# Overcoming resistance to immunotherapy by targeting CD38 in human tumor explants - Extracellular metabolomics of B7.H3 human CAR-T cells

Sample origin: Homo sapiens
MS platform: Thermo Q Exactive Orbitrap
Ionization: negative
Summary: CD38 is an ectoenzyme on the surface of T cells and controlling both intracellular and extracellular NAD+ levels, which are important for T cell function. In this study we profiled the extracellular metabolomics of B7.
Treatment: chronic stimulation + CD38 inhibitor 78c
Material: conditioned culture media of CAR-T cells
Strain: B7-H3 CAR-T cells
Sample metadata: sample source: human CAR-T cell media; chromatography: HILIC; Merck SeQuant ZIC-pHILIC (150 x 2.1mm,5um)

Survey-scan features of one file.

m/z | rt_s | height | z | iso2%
148.051 | 267 | 1.4e6 | - | -
277.017 | 267 | 1.3e6 | 1 | -
130.041 | 267 | 1.3e6 | - | -
458.150 | 267 | 1.3e6 | - | -
120.056 | 267 | 1.2e6 | - | -
133.052 | 267 | 1.2e6 | - | -
329.094 | 267 | 1.1e6 | - | -
159.067 | 267 | 1.0e6 | - | -
175.062 | 267 | 1.0e6 | - | -
134.036 | 267 | 9.8e5 | - | -
136.051 | 267 | 9.7e5 | - | -
122.036 | 267 | 9.2e5 | - | -
172.061 | 267 | 8.9e5 | - | -
187.062 | 267 | 7.5e5 | - | -
186.078 | 267 | 7.4e5 | - | -
244.099 | 267 | 7.3e5 | - | -
296.100 | 267 | 7.0e5 | - | -
214.073 | 267 | 7.0e5 | - | -
438.134 | 267 | 6.9e5 | - | -
150.067 | 267 | 6.8e5 | - | -
162.067 | 267 | 6.4e5 | - | -
201.078 | 267 | 6.1e5 | - | -
198.078 | 267 | 6.0e5 | - | -
119.025 | 267 | 5.7e5 | - | -
173.082 | 267 | 5.7e5 | - | -
105.046 | 267 | 5.7e5 | - | -
184.061 | 267 | 5.5e5 | - | -
160.051 | 267 | 4.4e5 | - | -
210.078 | 267 | 4.4e5 | - | -
116.025 | 267 | 3.9e5 | - | -
360.156 | 267 | 3.8e5 | - | -
158.061 | 267 | 3.7e5 | - | -
108.020 | 267 | 3.7e5 | - | -
149.046 | 267 | 3.6e5 | - | -
218.563 | 267 | 3.4e5 | - | -
178.061 | 267 | 3.4e5 | - | -
259.119 | 267 | 3.0e5 | - | -
233.093 | 268 | 5.0e5 | - | -
73.029 | 269 | 2.9e6 | - | -
88.012 | 269 | 1.1e6 | - | -
307.126 | 269 | 1.1e6 | - | -
705.213 | 270 | 1.1e6 | - | -
188.062 | 270 | 5.6e5 | - | -
86.025 | 270 | 3.8e5 | - | -
353.097 | 270 | 3.7e5 | - | -
96.970 | 270 | 3.7e5 | - | -
307.093 | 271 | 1.4e6 | - | -
230.132 | 271 | 7.2e5 | - | -
211.024 | 271 | 6.0e5 | - | -
155.082 | 273 | 8.3e5 | - | -
228.115 | 273 | 5.4e5 | - | -
103.999 | 273 | 4.3e5 | - | -
241.083 | 273 | 4.2e5 | - | -
455.074 | 273 | 3.3e5 | - | -
678.236 | 273 | 3.1e5 | - | -
215.067 | 273 | 3.1e5 | - | -
236.092 | 274 | 1.4e6 | 1 | -
145.014 | 274 | 1.1e6 | - | -
543.109 | 274 | 9.6e5 | 1 | -
144.103 | 274 | 6.7e5 | - | -
157.087 | 274 | 5.7e5 | - | -
143.976 | 274 | 5.6e5 | - | -
349.077 | 274 | 5.4e5 | - | -
89.024 | 275 | 1.5e6 | - | -
169.014 | 275 | 6.1e5 | - | -
389.058 | 275 | 5.6e5 | - | -
112.047 | 276 | 3.6e5 | - | -
115.070 | 277 | 1.3e6 | - | -
164.058 | 277 | 5.2e5 | - | -
135.030 | 277 | 3.3e5 | - | -
199.072 | 277 | 3.2e5 | - | -
243.051 | 278 | 2.4e6 | - | -
227.019 | 278 | 1.1e6 | - | -
113.048 | 278 | 6.0e5 | - | -
391.014 | 278 | 5.4e5 | - | -
177.040 | 278 | 3.4e5 | - | -
640.154 | 279 | 2.9e6 | - | -
115.003 | 279 | 1.1e6 | - | -
202.072 | 279 | 7.1e5 | - | -
443.063 | 279 | 4.3e5 | - | -
85.029 | 281 | 1.1e6 | - | -
399.023 | 281 | 8.0e5 | 1 | -
269.030 | 281 | 5.7e5 | - | -
219.051 | 281 | 4.1e5 | - | -
210.040 | 282 | 7.6e5 | - | -
151.003 | 282 | 7.0e5 | - | -
197.076 | 282 | 6.8e5 | - | -
315.035 | 282 | 6.8e5 | - | -
309.022 | 282 | 4.8e5 | - | -
353.049 | 283 | 2.5e6 | - | -
333.091 | 283 | 2.5e6 | - | -
192.049 | 283 | 2.4e6 | - | -
111.020 | 283 | 1.9e6 | - | -
121.052 | 283 | 1.3e6 | - | -
322.077 | 283 | 7.4e5 | - | -
165.040 | 283 | 6.5e5 | - | -
118.041 | 283 | 5.9e5 | - | -
307.136 | 283 | 5.4e5 | - | -
108.020 | 283 | 5.1e5 | - | -
133.051 | 283 | 5.0e5 | - | -
159.067 | 283 | 4.9e5 | - | -
239.140 | 283 | 4.5e5 | - | -
147.067 | 283 | 4.2e5 | - | -
110.036 | 283 | 3.8e5 | - | -
210.078 | 283 | 3.7e5 | - | -
183.030 | 283 | 3.6e5 | - | -
110.976 | 284 | 2.8e6 | - | -
99.009 | 284 | 6.6e5 | - | -
155.002 | 284 | 3.1e5 | - | -
509.078 | 285 | 1.3e6 | 1 | -
117.019 | 285 | 1.1e6 | - | -
221.030 | 285 | 1.0e6 | - | -
288.044 | 285 | 9.1e5 | - | -
477.052 | 285 | 6.6e5 | - | -
463.085 | 285 | 6.2e5 | 1 | -
499.138 | 285 | 4.4e5 | - | -
201.040 | 285 | 3.6e5 | - | -
570.213 | 286 | 9.6e5 | - | -
641.156 | 286 | 6.7e5 | - | -
628.183 | 286 | 4.1e5 | - | -
240.051 | 286 | 3.4e5 | - | -
220.107 | 286 | 3.3e5 | - | -
353.049 | 287 | 1.8e6 | - | -
333.091 | 287 | 1.7e6 | - | -
482.150 | 287 | 3.1e5 | - | -
107.036 | 289 | 3.0e6 | - | -
132.056 | 289 | 1.8e6 | - | -
101.024 | 289 | 1.5e6 | - | -
145.052 | 289 | 1.5e6 | - | -
121.052 | 289 | 1.3e6 | - | -
163.062 | 289 | 1.3e6 | - | -
171.067 | 289 | 9.5e5 | - | -
458.150 | 289 | 8.6e5 | - | -
148.051 | 289 | 8.0e5 | - | -
136.051 | 289 | 7.7e5 | - | -
189.004 | 289 | 7.6e5 | - | -
157.052 | 289 | 6.8e5 | - | -
122.036 | 289 | 6.1e5 | - | -
186.078 | 289 | 5.9e5 | - | -
120.056 | 289 | 5.6e5 | - | -
244.084 | 289 | 5.4e5 | - | -
323.107 | 289 | 5.2e5 | 1 | -
150.067 | 289 | 5.1e5 | - | -
409.128 | 289 | 4.6e5 | - | -
198.078 | 289 | 4.6e5 | - | -
312.108 | 289 | 4.1e5 | - | -
236.105 | 289 | 3.9e5 | - | -
189.077 | 289 | 3.9e5 | - | -
162.067 | 289 | 3.7e5 | - | -
187.062 | 289 | 3.5e5 | - | -
213.088 | 289 | 3.1e5 | - | -
221.066 | 290 | 1.3e6 | - | -
307.088 | 290 | 5.6e5 | - | -
350.037 | 290 | 3.6e5 | - | -
573.140 | 291 | 6.7e5 | 1 | -
113.024 | 291 | 6.5e5 | - | -
164.083 | 291 | 4.5e5 | - | -
112.023 | 291 | 3.0e5 | - | -
168.022 | 291 | 2.9e5 | - | -
478.066 | 292 | 1.0e6 | 1 | -
265.075 | 292 | 9.5e5 | 1 | -
258.007 | 292 | 7.1e5 | - | -
546.154 | 292 | 6.4e5 | - | -
258.076 | 292 | 4.1e5 | - | -
161.009 | 292 | 3.7e5 | - | -
277.056 | 292 | 3.0e5 | - | -
595.172 | 293 | 2.3e6 | 1 | -
353.049 | 293 | 1.4e6 | - | -
125.024 | 293 | 1.1e6 | - | -
171.030 | 293 | 1.0e6 | - | -
265.044 | 293 | 8.8e5 | - | -
188.056 | 293 | 8.4e5 | - | -
410.087 | 293 | 8.2e5 | - | -
169.062 | 293 | 8.1e5 | - | -
541.112 | 293 | 7.1e5 | - | -
190.087 | 293 | 6.5e5 | - | -
141.019 | 293 | 5.4e5 | - | -
745.224 | 293 | 5.4e5 | - | -
118.038 | 293 | 5.1e5 | - | -
659.222 | 293 | 4.5e5 | - | -
208.061 | 293 | 4.3e5 | - | -
225.040 | 293 | 3.9e5 | - | -
143.035 | 293 | 3.9e5 | - | -
153.019 | 293 | 3.9e5 | - | -
266.118 | 293 | 3.8e5 | - | -
76.779 | 293 | 3.6e5 | - | -
190.072 | 293 | 3.0e5 | - | -
465.100 | 293 | 3.0e5 | - | -
323.140 | 293 | 2.9e5 | - | -
454.066 | 294 | 1.7e6 | - | -
204.064 | 294 | 1.1e6 | - | -
408.141 | 294 | 9.9e5 | 1 | -
217.035 | 294 | 8.7e5 | - | -
165.069 | 294 | 8.7e5 | - | -
434.087 | 294 | 7.6e5 | - | -
192.013 | 294 | 4.9e5 | - | -
150.056 | 294 | 4.6e5 | - | -
253.075 | 294 | 4.3e5 | - | -
185.057 | 294 | 4.1e5 | - | -
306.058 | 294 | 4.1e5 | - | -
